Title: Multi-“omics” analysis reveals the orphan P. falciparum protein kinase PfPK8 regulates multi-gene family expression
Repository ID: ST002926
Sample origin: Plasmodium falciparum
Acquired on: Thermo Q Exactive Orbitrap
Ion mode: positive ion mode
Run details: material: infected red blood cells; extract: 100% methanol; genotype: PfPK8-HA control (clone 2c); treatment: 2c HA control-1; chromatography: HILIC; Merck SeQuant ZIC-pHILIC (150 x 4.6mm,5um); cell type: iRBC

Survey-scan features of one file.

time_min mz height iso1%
12.97 385.137 2.2e5 36
12.97 147.065 1.8e5 -
12.97 428.166 1.6e5 -
12.97 314.085 1.5e5 -
12.97 161.081 1.5e5 -
12.97 393.169 1.5e5 -
12.97 416.106 1.4e5 -
12.97 178.107 1.4e5 -
12.97 242.019 1.3e5 -
12.97 190.071 1.2e5 -
12.98 182.102 2.9e5 -
12.98 414.162 2.3e5 -
12.98 358.160 1.8e5 -
12.98 474.103 1.4e5 -
12.98 351.251 1.3e5 -
13.00 256.082 9.1e5 -
13.02 143.070 1.5e5 -
13.03 177.086 6.8e5 -
13.03 199.069 3.9e5 -
13.03 159.076 2.0e5 -
13.03 217.068 1.9e5 -
13.05 340.717 2.0e5 -
13.05 212.074 1.9e5 -
13.05 453.276 1.7e5 -
13.07 357.214 1.7e5 -
13.08 440.262 3.1e5 -
13.08 348.774 2.3e5 -
13.08 229.155 2.1e5 -
13.08 215.043 1.3e5 -
13.10 253.079 1.4e5 -
13.12 320.091 5.9e5 16
13.12 666.132 4.3e5 -
13.12 296.085 2.6e5 -
13.12 313.114 2.5e5 -
13.12 688.113 1.3e5 -
13.13 230.138 3.6e5 -
13.13 453.410 1.4e5 -
13.15 100.112 2.1e5 -
13.15 342.073 1.9e5 -
13.15 434.207 1.2e5 -
13.16 200.176 8.4e5 -
13.16 270.120 7.7e5 11
13.16 162.113 6.4e5 -
13.16 324.565 3.9e5 -
13.16 220.635 3.6e5 23
13.16 441.201 2.6e5 -
13.16 252.095 2.4e5 -
13.16 366.132 2.1e5 -
13.18 489.267 6.9e5 20
13.18 513.126 6.1e5 22
13.18 257.067 5.1e5 19
13.18 245.186 3.6e5 -
13.18 348.755 1.4e5 -
13.18 349.767 1.3e5 -
13.20 123.040 1.3e5 -
13.21 648.121 4.2e5 32
13.21 665.120 2.9e5 -
13.21 229.093 1.3e5 -
13.23 332.562 4.9e5 -
13.23 472.251 4.2e5 23
13.23 340.804 1.8e5 -
13.23 686.098 1.6e5 35
13.23 196.105 1.3e5 -
13.25 518.246 2.4e5 34
13.25 129.102 2.1e5 -
13.26 664.116 9.7e5 -
13.26 234.077 4.1e5 -
13.28 146.118 7.3e5 -
13.28 160.133 4.6e5 -
13.28 371.114 1.2e5 -
13.30 356.756 1.4e5 -
13.33 130.966 2.6e5 -
13.34 180.087 3.3e5 -
13.34 490.249 2.8e5 -
13.34 495.102 1.9e5 -
13.34 860.857 1.2e5 -
13.36 255.095 2.9e5 -
13.38 446.261 7.8e5 24
13.38 346.047 5.3e5 -
13.38 198.097 3.8e5 -
13.38 203.053 2.7e5 -
13.38 654.270 2.5e5 -
13.38 327.142 2.0e5 -
13.38 362.166 1.7e5 -
13.38 352.055 1.6e5 -
13.38 311.123 1.3e5 -
13.40 223.634 4.3e5 -
13.41 632.288 4.7e5 39
13.41 314.280 1.6e5 -
13.41 275.160 1.4e5 -
13.43 100.112 2.5e5 -
13.43 768.122 1.8e5 -
13.43 220.093 1.7e5 -
13.43 308.128 1.4e5 -
13.43 194.085 1.4e5 -
13.46 454.848 1.3e5 -
13.48 342.166 2.1e5 -
13.50 104.071 1.0e6 -
13.50 348.106 3.9e5 -
13.50 156.077 3.0e5 -
